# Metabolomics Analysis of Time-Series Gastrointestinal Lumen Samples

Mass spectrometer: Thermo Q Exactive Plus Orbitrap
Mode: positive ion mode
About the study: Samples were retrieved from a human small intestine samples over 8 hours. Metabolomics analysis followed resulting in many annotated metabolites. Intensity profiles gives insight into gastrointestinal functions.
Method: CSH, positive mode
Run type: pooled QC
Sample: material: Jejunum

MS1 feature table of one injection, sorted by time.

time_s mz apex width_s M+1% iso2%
33 395.2921 4.9e5 2 22 -
33 211.1704 4.5e5 4 - -
33 481.3000 3.1e5 2 - -
33 417.2743 2.9e5 2 - -
33 372.2760 2.1e5 5 - -
33 272.2344 1.5e5 3 - -
33 329.3176 1.4e5 2 - -
34 193.1596 5.7e5 4 15 -
34 175.1489 4.3e5 4 13 -
34 207.1425 4.0e5 2 - -
34 292.2649 3.4e5 2 - -
34 340.2497 2.4e5 4 - -
34 281.1960 2.3e5 2 - -
34 401.2791 8.5e5 2 27 -
34 484.3113 7.6e5 2 - -
34 215.1280 1.7e5 2 - -
34 239.1289 1.6e5 2 - -
34 436.3439 1.4e5 4 - -
34 284.1868 1.4e5 2 - -
34 378.2866 1.4e5 2 - -
34 292.1767 4.7e5 3 - -
34 320.2081 2.5e5 3 - -
34 412.3073 2.3e5 2 - -
34 288.9234 2.2e5 3 - -
34 220.9352 2.0e5 3 - -
35 361.2864 4.0e5 3 - -
35 380.2661 1.7e5 2 - -
35 488.3017 8.2e5 2 - -
35 383.3283 8.1e5 1 - -
35 474.2870 7.4e5 2 - -
35 546.3426 6.0e5 3 - -
35 460.2712 5.2e5 2 - -
35 384.2759 4.0e5 3 - -
35 267.1238 4.0e5 2 - -
35 569.4188 3.9e5 2 - -
35 445.2352 3.8e5 2 - -
35 330.2652 3.7e5 2 - -
35 214.0303 3.1e5 3 - -
35 418.2239 2.8e5 2 - -
35 506.3315 2.7e5 2 - -
35 465.3341 2.1e5 2 - -
35 353.2313 1.5e5 3 - -
36 431.2197 9.3e5 2 - -
36 214.1016 8.7e5 7 - -
36 409.1636 6.8e5 2 - -
36 214.1490 5.2e5 5 - -
36 366.2652 3.8e5 3 - -
36 254.2125 3.1e5 2 - -
36 272.2232 3.0e5 2 - -
36 201.1644 2.4e5 3 - -
36 418.2812 2.2e5 3 - -
36 354.2653 2.1e5 3 - -
36 693.9542 1.9e5 4 - -
36 382.2600 1.7e5 3 - -
36 175.1195 1.6e5 3 - -
36 258.0987 1.5e5 55 - -
36 145.1017 1.4e5 3 - -
36 481.3655 9.8e5 2 37 -
36 828.6132 9.0e5 2 - -
36 453.3317 8.4e5 2 - -
36 537.4284 8.1e5 4 - -
36 551.4441 8.1e5 4 25 -
36 918.6125 7.8e5 2 77 -
36 449.3395 7.2e5 2 - -
36 1143.7709 5.6e5 2 - -
36 224.9056 5.3e5 2 - -
36 929.6039 4.3e5 2 162 -
36 523.4129 3.8e5 5 - -
36 321.2588 3.5e5 1 - -
36 307.2280 3.1e5 2 - -
36 123.8429 2.6e5 4 - -
36 214.1096 2.2e5 5 - -
36 1155.2639 1.9e5 2 - -
36 123.8455 1.6e5 4 - -
36 280.2646 1.6e5 5 - -
37 192.1390 7.5e5 3 - -
37 348.2031 6.1e5 2 - -
37 236.1686 5.9e5 5 - -
37 493.3651 4.2e5 3 - -
37 260.1507 3.2e5 3 - -
37 243.1239 1.9e5 2 - -
37 242.2124 1.6e5 4 - -
37 159.0274 1.4e5 3 - -
37 332.2080 6.1e5 2 - -
37 287.1502 4.4e5 2 - -
37 288.1814 2.1e5 3 - -
37 214.0340 5.0e5 8 - -
37 959.5681 3.5e5 5 83 -
37 506.3497 3.1e5 3 - -
37 346.2601 2.9e5 4 - -
37 562.2753 1.8e5 3 - -
37 362.2188 1.4e5 2 - -
37 557.2619 1.4e5 3 - -
38 381.3126 7.0e5 2 - -
38 488.2706 4.6e5 3 - -
38 319.1918 2.3e5 2 - -
38 318.2288 1.5e5 3 - -
38 943.6041 9.1e5 4 64 23
38 944.6968 9.1e5 2 56 -
38 230.4012 4.8e5 2 - -
38 478.2491 3.5e5 1 - -
38 230.4083 2.9e5 3 - -
38 321.2591 2.9e5 1 - -
38 230.6522 2.5e5 3 - -
38 296.2597 2.3e5 2 - -
38 327.0094 2.3e5 2 - -
38 538.4308 2.2e5 4 - -
39 139.1235 5.3e5 7 - -
39 494.2874 6.9e5 4 - -
39 583.2573 5.9e5 2 38 -
39 454.3542 3.4e5 2 - -
39 286.1449 2.4e5 2 - -
39 512.3375 2.1e5 2 - -
39 329.0065 1.5e5 2 - -
40 404.3021 4.7e5 3 28 -
40 556.2589 3.6e5 2 - -
40 409.2580 3.0e5 3 - -
40 624.2458 2.1e5 3 - -
40 555.3163 2.0e5 3 - -
40 392.2805 1.1e6 2 21 -
40 410.2918 7.7e5 4 31 -
40 385.3440 3.0e5 1 - -
40 272.2595 2.0e5 1 - -
40 356.2448 1.6e5 3 - -
40 311.1869 1.4e5 2 - -
41 214.0810 7.7e5 17 - -
41 364.2347 2.3e5 2 - -
41 508.3656 5.0e5 2 43 -
41 442.3182 4.9e5 2 22 -
41 419.2422 4.6e5 1 - -
41 144.9828 2.8e5 45 - -
41 414.2866 2.0e5 1 - -
41 472.3442 1.8e5 3 - -
42 139.1236 5.3e5 6 13 -
42 460.2712 5.2e5 2 27 -
42 415.2131 2.0e5 2 - -
42 412.3081 1.5e5 3 - -
42 172.1703 5.0e5 2 - -
42 415.3184 3.4e5 3 27 -
42 318.3016 3.3e5 2 - -
42 256.2283 2.9e5 4 - -
42 465.3055 2.5e5 2 - -
42 249.2070 2.2e5 2 - -
42 460.3764 2.1e5 3 13 -
42 343.1332 1.7e5 2 - -
42 484.3655 9.7e5 2 28 -
42 301.2862 5.8e5 2 19 -
42 302.2339 3.0e5 6 - -
42 142.0044 2.6e5 5 - -
43 437.3756 2.7e5 2 - -
43 309.2275 2.4e5 2 - -
43 392.3025 1.9e5 2 - -
43 196.1808 1.6e5 2 - -
43 209.1548 1.4e5 2 - -
43 214.1027 7.6e5 48 - -
43 242.2854 2.0e5 2 - -
43 307.1893 1.5e5 5 - -
44 363.2634 8.5e5 2 22 -
44 216.1965 7.1e5 2 - -
44 414.3708 6.7e5 2 - -
44 385.3188 3.8e5 2 - -
44 323.2708 3.4e5 2 - -
44 384.2912 3.1e5 2 - -
44 348.2758 2.2e5 2 - -
44 399.3349 2.0e5 2 - -
44 269.1661 4.5e5 2 - -
44 509.3972 2.0e5 3 - -
45 337.1063 4.0e5 1 - -
45 376.1770 2.6e5 1 - -
45 253.1811 1.8e5 2 - -
45 360.1820 1.0e6 2 - -
45 330.2653 8.3e5 2 18 -
45 200.2382 5.9e5 2 - -
45 149.0604 5.6e5 2 - -
45 227.2015 4.0e5 2 - -
45 315.1241 2.1e5 2 - -
45 332.1507 2.0e5 2 - -
45 281.0824 1.7e5 1 - -
45 254.2127 1.4e5 1 - -
46 468.3106 9.9e5 1 - -
46 288.2910 9.2e5 2 - -
46 353.2702 8.3e5 1 - -
46 237.1860 7.6e5 2 17 -
46 306.2806 6.3e5 1 - -
46 272.2596 6.1e5 2 - -
46 295.2281 5.4e5 2 - -
46 492.3105 5.4e5 2 - -
46 348.3277 5.3e5 1 - -
46 316.2861 5.1e5 1 - -
46 335.2210 5.1e5 1 - -
46 337.2367 5.0e5 2 - -
46 488.3604 4.2e5 2 - -
46 297.2437 3.9e5 2 - -
46 214.0357 3.8e5 4 - -
46 392.2797 3.8e5 2 - -
46 357.1485 3.5e5 2 - -
46 282.2443 3.3e5 2 - -
46 219.1752 3.3e5 3 - -
46 438.3235 2.6e5 1 - -
46 414.3250 2.5e5 3 - -
